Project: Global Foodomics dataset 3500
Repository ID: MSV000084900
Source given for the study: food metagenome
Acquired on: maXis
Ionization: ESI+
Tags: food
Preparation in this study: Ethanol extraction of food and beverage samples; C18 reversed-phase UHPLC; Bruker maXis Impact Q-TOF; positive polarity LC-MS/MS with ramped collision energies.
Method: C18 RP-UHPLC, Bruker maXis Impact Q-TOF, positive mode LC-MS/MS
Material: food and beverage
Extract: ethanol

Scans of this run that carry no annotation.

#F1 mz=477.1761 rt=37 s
276.0746[999]; 477.1740[309]; 258.0670[258]; 294.0860[240]; 277.0786[181]; 236.0806[168]; 218.0686[141]; 459.1627[79]; 347.1114[68]; 182.0401[59];
411.1484[56]; 267.0686[55]; 128.0011[44]; 228.0540[43]

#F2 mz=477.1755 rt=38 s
276.0746[999]; 294.0874[367]; 477.1734[305]; 258.0650[273]; 277.0779[192]; 459.1677[152]; 236.0797[144]; 146.0119[113]; 295.0894[62]; 218.0659[54]

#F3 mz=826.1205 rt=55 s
622.0287[999]; 188.0701[246]; 623.0314[130]; 205.0984[119]; 203.0529[45]

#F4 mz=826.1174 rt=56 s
622.0288[999]; 188.0698[298]; 623.0328[151]; 205.0966[114]; 203.0518[67]

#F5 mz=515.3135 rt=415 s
313.2731[999]; 146.9810[979]; 459.2471[600]; 184.0723[231]; 314.2761[165]; 104.1072[104]; 240.0964[97]; 460.2524[90]; 86.0973[89]; 257.2473[56];
124.9994[52]; 239.2375[48]; 359.1854[47]; 164.9906[44]

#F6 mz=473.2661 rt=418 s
433.2326[999]; 313.2737[547]; 449.1981[303]; 467.2074[249]; 308.9447[171]; 434.2367[124]; 195.0027[113]; 415.2210[112]; 364.9681[88]; 314.2795[78];
450.1985[68]; 326.9571[68]; 228.9775[61]; 353.2645[59]

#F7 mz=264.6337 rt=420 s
184.0733[999]; 216.9784[552]; 154.9389[418]; 198.9678[388]; 104.1060[365]; 190.9629[326]; 118.9211[282]; 124.9995[236]; 172.9494[218]; 136.9303[217];
149.0102[179]; 180.9595[164]; 112.9908[159]; 139.0302[153]

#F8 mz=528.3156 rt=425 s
387.2899[999]; 184.0728[373]; 388.2925[285]; 356.2959[180]; 186.0780[175]; 185.0761[142]; 187.0801[78]; 131.0852[73]; 105.0676[68]; 104.1079[65];
133.1020[64]; 216.0620[63]; 119.0842[51]; 240.1021[49]

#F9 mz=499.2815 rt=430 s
184.0730[999]; 104.1065[174]; 496.3405[166]; 459.2489[149]; 185.0765[127]; 339.2884[101]; 497.3451[98]; 124.9992[72]; 258.1108[61]; 313.2730[58];
475.2133[55]; 478.3309[43]

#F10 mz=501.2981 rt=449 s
341.3049[999]; 461.2647[341]; 120.9653[330]; 164.0085[178]; 342.3052[174]; 462.2679[74]; 477.2349[58]; 495.2385[52]; 303.2886[44]

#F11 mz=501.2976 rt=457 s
461.2648[999]; 341.3053[416]; 477.2303[230]; 462.2661[149]; 308.9434[121]; 195.0011[111]; 495.2408[90]; 443.2521[85]; 120.9655[77]; 342.3095[58];
228.9779[55]; 381.2953[51]; 364.9716[40]

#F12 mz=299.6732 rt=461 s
184.0742[999]; 104.1068[473]; 130.9997[402]; 149.0099[365]; 124.9998[326]; 216.9761[309]; 136.9288[243]; 154.9405[238]; 180.9552[238]; 112.9908[221];
228.9747[221]; 190.9637[200]; 198.9705[184]; 162.9413[162]

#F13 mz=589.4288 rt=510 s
589.4306[999]; 411.3623[123]; 587.5487[83]; 558.0132[36]

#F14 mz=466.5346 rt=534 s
466.5354[999]; 117.0691[41]

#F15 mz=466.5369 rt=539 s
466.5352[999]; 242.2894[44]

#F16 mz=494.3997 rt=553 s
494.3999[999]; 380.3356[70]; 184.0731[64]; 492.3863[31]

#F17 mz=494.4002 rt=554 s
494.3993[999]; 184.0722[121]; 380.3302[119]; 184.0527[35]

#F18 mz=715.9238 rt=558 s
264.2679[999]; 204.0859[701]; 186.0755[414]; 144.0653[369]; 520.5110[340]; 126.0535[272]; 138.0542[243]; 265.2719[199]; 282.2798[173]; 521.5126[125];
577.5182[118]; 502.4967[96]; 168.0641[83]; 252.2646[69]

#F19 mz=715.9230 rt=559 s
264.2686[999]; 204.0871[892]; 186.0758[527]; 144.0646[399]; 126.0542[364]; 520.5117[336]; 138.0537[321]; 265.2696[209]; 184.0738[208]; 282.2793[180];
577.5215[165]; 521.5134[141]; 252.2688[102]; 168.0630[98]

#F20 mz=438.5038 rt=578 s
438.5042[999]; 184.0739[118]; 436.3873[45]

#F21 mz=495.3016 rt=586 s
495.3001[999]; 184.0744[10]; 492.5392[5]

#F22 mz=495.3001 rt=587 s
495.3000[999]; 184.0712[8]

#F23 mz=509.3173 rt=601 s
509.3152[999]; 507.3231[40]

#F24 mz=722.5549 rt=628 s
722.5552[999]; 184.0730[12]; 539.5286[8]; 203.0520[7]; 538.5219[6]

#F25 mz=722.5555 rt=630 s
722.5554[999]; 539.5229[382]; 557.5354[141]; 538.5209[119]; 184.0723[93]; 540.5242[83]; 285.2959[79]; 284.2950[75]; 272.2583[59]; 556.5291[47];
273.2604[46]; 266.2838[42]; 558.5344[38]; 540.4749[26]

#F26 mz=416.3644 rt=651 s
151.0745[999]; 416.3644[325]; 150.0664[214]; 191.1065[177]; 152.0794[156]; 177.0885[55]

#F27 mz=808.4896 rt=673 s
808.4870[999]; 184.0730[439]; 637.4755[138]; 185.0780[85]; 638.4799[75]; 167.9786[74]; 805.5666[65]; 373.2116[53]; 552.2478[52]; 185.9910[50];
487.2240[45]; 301.2090[40]; 480.2468[40]; 806.5605[29]

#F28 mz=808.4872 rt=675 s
808.4872[999]; 184.0724[440]; 373.2134[71]; 805.5648[71]; 552.2438[67]; 167.9784[62]; 487.2131[38]; 480.2507[37]; 185.0759[36]; 185.9890[30];
553.2610[25]; 765.4354[25]; 301.2120[23]; 624.5095[21]

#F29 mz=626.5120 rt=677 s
626.5112[999]; 623.0337[473]; 346.2706[174]; 624.0288[116]; 541.0027[69]; 623.5054[33]; 623.3745[29]; 347.2697[29]; 539.9999[28]; 479.0030[26];
133.9710[21]

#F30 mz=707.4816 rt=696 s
639.4982[999]; 640.5030[488]; 641.5089[131]; 705.4767[52]

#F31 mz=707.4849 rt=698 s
639.4966[999]; 640.4968[519]; 641.4998[153]

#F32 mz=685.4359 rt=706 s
685.4360[999]; 685.2722[7]

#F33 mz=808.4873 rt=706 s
808.4891[999]; 184.0733[173]; 167.9807[79]; 552.2428[66]; 487.2224[56]; 264.2670[54]; 671.5026[50]; 415.2193[42]; 373.2089[38]; 480.2447[36];
185.9890[33]; 769.4775[28]; 765.4455[24]; 185.0719[21]

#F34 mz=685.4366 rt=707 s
685.4362[999]

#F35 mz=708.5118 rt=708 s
607.3916[999]; 663.4528[973]; 551.3298[846]; 495.2668[655]; 664.4565[451]; 608.3928[429]; 552.3320[310]; 496.2669[196]; 665.4595[88]; 609.3982[78];
439.2018[61]; 553.3346[50]; 497.2777[48]

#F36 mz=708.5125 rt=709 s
607.3912[999]; 551.3299[998]; 663.4543[950]; 495.2654[760]; 664.4569[462]; 608.3936[440]; 552.3338[397]; 496.2679[241]; 439.2022[104]; 665.4579[102];
609.3977[75]; 553.3340[46]; 497.2810[42]

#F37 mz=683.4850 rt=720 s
615.4937[999]; 616.4965[322]; 617.4991[90]; 607.3860[47]

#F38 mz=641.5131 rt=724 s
641.5110[999]; 626.5931[154]; 302.3056[63]; 284.2954[62]; 639.4481[47]; 639.4051[47]

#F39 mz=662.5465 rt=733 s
662.5435[999]; 439.3767[335]; 461.3607[243]; 183.1733[102]; 383.3169[85]; 440.3815[73]; 411.3489[69]; 384.3206[65]; 495.4424[62]; 467.4144[60];
462.3694[56]; 405.2959[54]; 433.3341[51]; 489.3853[39]

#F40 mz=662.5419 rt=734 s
662.5457[999]; 439.3756[286]; 461.3589[227]; 411.3542[99]; 405.2993[90]; 383.3250[74]; 183.1737[72]; 489.3885[65]; 433.3261[59]; 495.4448[54]

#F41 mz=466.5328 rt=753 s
466.5310[999]; 242.2453[35]

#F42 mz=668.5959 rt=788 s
668.5955[999]; 101.0703[18]; 311.2859[6]; 666.7693[6]

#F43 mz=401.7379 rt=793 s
367.1942[999]; 368.1984[203]; 115.9620[112]; 385.2068[102]; 172.9524[80]; 228.9781[68]; 133.9710[67]; 154.9424[63]; 116.9708[45]; 368.1479[42];
190.9630[42]
